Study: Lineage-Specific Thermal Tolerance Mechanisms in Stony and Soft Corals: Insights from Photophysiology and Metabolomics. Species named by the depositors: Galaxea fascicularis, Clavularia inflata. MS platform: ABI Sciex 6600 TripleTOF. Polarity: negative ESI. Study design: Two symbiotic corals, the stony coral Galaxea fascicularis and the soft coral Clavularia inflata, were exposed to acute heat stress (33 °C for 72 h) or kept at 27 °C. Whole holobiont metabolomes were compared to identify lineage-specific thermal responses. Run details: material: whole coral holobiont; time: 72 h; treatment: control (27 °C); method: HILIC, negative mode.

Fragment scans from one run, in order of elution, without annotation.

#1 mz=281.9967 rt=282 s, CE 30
mass 124.007 | ab 999
mass 79.958 | ab 311
mass 154.014 | ab 112

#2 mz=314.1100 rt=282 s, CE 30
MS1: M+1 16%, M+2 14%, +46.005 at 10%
mass 240.070 | ab 999
mass 226.054 | ab 287
mass 59.015 | ab 165
mass 172.097 | ab 63

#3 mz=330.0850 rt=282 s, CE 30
mass 172.101 | ab 999
mass 124.006 | ab 848
mass 154.019 | ab 472
mass 61.987 | ab 450

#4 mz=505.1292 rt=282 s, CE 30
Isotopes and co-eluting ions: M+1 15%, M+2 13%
mass 154.016 | ab 999

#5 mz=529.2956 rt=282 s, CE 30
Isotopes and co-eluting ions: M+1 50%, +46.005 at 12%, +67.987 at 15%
mass 485.284 | ab 999
mass 511.297 | ab 855
mass 529.300 | ab 782
mass 124.007 | ab 421
mass 154.017 | ab 375

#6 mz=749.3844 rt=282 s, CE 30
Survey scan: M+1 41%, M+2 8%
mass 749.393 | ab 999
mass 154.015 | ab 906

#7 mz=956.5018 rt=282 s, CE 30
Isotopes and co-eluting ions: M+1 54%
mass 956.510 | ab 999
mass 956.488 | ab 387
mass 956.547 | ab 290
mass 956.451 | ab 193

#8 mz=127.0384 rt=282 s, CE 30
mass 126.904 | ab 999

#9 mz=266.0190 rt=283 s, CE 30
mass 124.011 | ab 999
mass 96.961 | ab 307
mass 79.964 | ab 140
mass 79.956 | ab 70

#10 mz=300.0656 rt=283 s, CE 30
mass 140.030 | ab 999
mass 126.006 | ab 437
mass 152.026 | ab 320

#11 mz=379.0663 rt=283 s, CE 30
mass 124.009 | ab 999
mass 216.951 | ab 480

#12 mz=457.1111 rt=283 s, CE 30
mass 216.999 | ab 999
mass 124.010 | ab 629

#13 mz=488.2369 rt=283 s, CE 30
mass 488.244 | ab 999
mass 154.025 | ab 842
mass 154.013 | ab 561

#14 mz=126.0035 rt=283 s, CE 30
mass 81.953 | ab 999
mass 81.967 | ab 252

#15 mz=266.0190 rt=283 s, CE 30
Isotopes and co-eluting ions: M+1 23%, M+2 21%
mass 124.006 | ab 999
mass 79.959 | ab 321
mass 96.963 | ab 141

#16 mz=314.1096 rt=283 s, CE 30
mass 240.067 | ab 999
mass 155.025 | ab 459
mass 59.015 | ab 425
mass 172.097 | ab 362
mass 154.018 | ab 114

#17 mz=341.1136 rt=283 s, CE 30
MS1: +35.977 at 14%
mass 281.243 | ab 999
mass 124.007 | ab 531
mass 241.001 | ab 370
mass 59.015 | ab 366

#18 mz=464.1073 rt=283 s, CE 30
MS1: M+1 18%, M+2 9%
mass 124.009 | ab 999
mass 154.014 | ab 160

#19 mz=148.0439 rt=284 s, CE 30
mass 46.997 | ab 999

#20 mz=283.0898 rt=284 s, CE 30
mass 124.007 | ab 999
mass 59.015 | ab 79
mass 157.033 | ab 52
mass 79.956 | ab 45
mass 129.018 | ab 38
mass 184.988 | ab 38
mass 61.987 | ab 33
mass 201.022 | ab 31

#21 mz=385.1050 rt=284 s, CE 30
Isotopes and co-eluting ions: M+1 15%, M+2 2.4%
mass 341.121 | ab 999
mass 281.097 | ab 715
mass 221.072 | ab 487
mass 341.107 | ab 424
mass 251.076 | ab 416
mass 227.145 | ab 296
mass 221.083 | ab 268
mass 59.014 | ab 113

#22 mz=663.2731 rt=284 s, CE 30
mass 504.192 | ab 999
mass 460.157 | ab 681
mass 124.006 | ab 425

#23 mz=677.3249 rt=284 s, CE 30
mass 124.007 | ab 999
mass 677.326 | ab 618

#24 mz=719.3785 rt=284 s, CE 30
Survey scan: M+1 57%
mass 124.008 | ab 999
mass 719.383 | ab 837

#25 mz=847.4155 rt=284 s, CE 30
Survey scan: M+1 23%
mass 787.396 | ab 999
mass 559.187 | ab 198
mass 847.414 | ab 33
mass 787.502 | ab 32
mass 397.134 | ab 31

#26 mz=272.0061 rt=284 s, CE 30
mass 130.017 | ab 999

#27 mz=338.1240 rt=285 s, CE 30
mass 248.978 | ab 999
mass 158.047 | ab 985
mass 128.038 | ab 341
mass 59.013 | ab 185
mass 58.995 | ab 93

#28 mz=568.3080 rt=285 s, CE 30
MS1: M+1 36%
mass 568.311 | ab 999
mass 213.133 | ab 41

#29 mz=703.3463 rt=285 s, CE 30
mass 703.342 | ab 999

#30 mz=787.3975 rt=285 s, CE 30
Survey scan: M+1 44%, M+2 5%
mass 787.392 | ab 999
mass 559.194 | ab 579

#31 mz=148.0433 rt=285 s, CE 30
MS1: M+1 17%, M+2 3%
mass 46.997 | ab 999

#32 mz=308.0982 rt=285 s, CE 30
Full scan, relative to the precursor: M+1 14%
mass 128.035 | ab 999

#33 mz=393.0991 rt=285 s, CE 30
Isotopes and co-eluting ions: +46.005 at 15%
mass 393.094 | ab 999
mass 333.071 | ab 919
mass 59.019 | ab 387
mass 59.012 | ab 129

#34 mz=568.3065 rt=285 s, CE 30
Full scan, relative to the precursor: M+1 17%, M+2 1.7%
mass 568.311 | ab 999
mass 568.373 | ab 20

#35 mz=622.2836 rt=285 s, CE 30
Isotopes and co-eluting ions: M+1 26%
mass 622.289 | ab 999
mass 592.272 | ab 86
mass 542.283 | ab 66

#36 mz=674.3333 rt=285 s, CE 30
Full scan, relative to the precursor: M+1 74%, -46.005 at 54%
mass 674.329 | ab 999
mass 630.321 | ab 105

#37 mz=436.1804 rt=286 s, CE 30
mass 436.181 | ab 999
mass 428.625 | ab 297
mass 225.126 | ab 72

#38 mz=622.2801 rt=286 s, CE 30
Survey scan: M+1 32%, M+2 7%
mass 622.282 | ab 999
mass 604.268 | ab 40
mass 586.317 | ab 40
mass 124.004 | ab 14

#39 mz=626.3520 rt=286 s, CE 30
mass 626.351 | ab 999
mass 596.342 | ab 402
mass 582.329 | ab 199
mass 342.079 | ab 117
mass 566.274 | ab 60
mass 124.006 | ab 56
mass 582.310 | ab 31

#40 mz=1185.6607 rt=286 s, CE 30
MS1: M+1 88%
mass 1185.677 | ab 999
mass 949.456 | ab 13
mass 931.442 | ab 13

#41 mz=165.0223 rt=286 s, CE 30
mass 59.016 | ab 999

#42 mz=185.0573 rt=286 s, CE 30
mass 110.985 | ab 999

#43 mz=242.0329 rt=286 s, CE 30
mass 61.989 | ab 999

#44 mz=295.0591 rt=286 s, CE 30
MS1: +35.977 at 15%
mass 295.058 | ab 999
mass 158.038 | ab 325
mass 109.031 | ab 135

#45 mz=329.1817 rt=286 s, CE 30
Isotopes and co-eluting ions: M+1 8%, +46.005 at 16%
mass 157.132 | ab 999
mass 129.029 | ab 724
mass 88.041 | ab 449
mass 46.999 | ab 328

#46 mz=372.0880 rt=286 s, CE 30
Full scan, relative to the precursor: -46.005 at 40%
mass 296.073 | ab 999

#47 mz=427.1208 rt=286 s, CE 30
mass 277.083 | ab 999
mass 173.058 | ab 526
mass 337.102 | ab 367
mass 205.049 | ab 286

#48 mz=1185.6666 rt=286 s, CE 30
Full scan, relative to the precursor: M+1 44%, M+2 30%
mass 1185.664 | ab 999
mass 1181.884 | ab 114

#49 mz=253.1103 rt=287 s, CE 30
mass 89.021 | ab 999
mass 59.012 | ab 361
mass 59.021 | ab 361

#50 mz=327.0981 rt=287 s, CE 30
mass 129.020 | ab 999
mass 85.028 | ab 476
mass 154.016 | ab 408
mass 265.151 | ab 191
mass 189.059 | ab 129
mass 147.027 | ab 114
mass 87.013 | ab 109
mass 61.992 | ab 74
mass 71.014 | ab 59

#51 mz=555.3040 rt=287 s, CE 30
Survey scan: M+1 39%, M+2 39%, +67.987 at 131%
mass 511.279 | ab 999
mass 525.252 | ab 675
mass 525.312 | ab 506
mass 367.107 | ab 423
mass 243.149 | ab 230

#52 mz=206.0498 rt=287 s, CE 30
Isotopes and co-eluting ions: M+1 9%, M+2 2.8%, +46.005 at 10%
mass 77.008 | ab 999
mass 72.006 | ab 724
mass 72.012 | ab 724

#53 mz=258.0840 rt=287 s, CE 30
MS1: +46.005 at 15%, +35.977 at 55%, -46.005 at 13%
mass 61.987 | ab 999
mass 71.019 | ab 356

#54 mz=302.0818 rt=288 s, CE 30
mass 61.987 | ab 999
mass 160.015 | ab 535
mass 159.016 | ab 267

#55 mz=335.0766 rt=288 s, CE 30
mass 157.042 | ab 999
mass 154.014 | ab 198

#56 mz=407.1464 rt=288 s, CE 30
mass 287.102 | ab 999
mass 158.059 | ab 212
mass 59.013 | ab 194

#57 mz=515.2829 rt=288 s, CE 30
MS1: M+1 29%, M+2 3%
mass 471.262 | ab 999
mass 515.288 | ab 216
mass 366.162 | ab 193
mass 471.235 | ab 103
mass 201.093 | ab 75
mass 454.235 | ab 45
mass 383.193 | ab 41

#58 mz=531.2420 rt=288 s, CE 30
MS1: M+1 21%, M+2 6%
mass 531.245 | ab 999
mass 487.258 | ab 516
mass 372.192 | ab 388
mass 487.210 | ab 384
mass 469.212 | ab 141
mass 513.221 | ab 98
mass 227.079 | ab 16

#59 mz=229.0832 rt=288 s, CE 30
mass 72.992 | ab 999
mass 41.996 | ab 758
mass 71.016 | ab 493

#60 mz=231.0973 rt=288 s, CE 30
mass 188.027 | ab 999
mass 59.013 | ab 933
mass 43.020 | ab 478
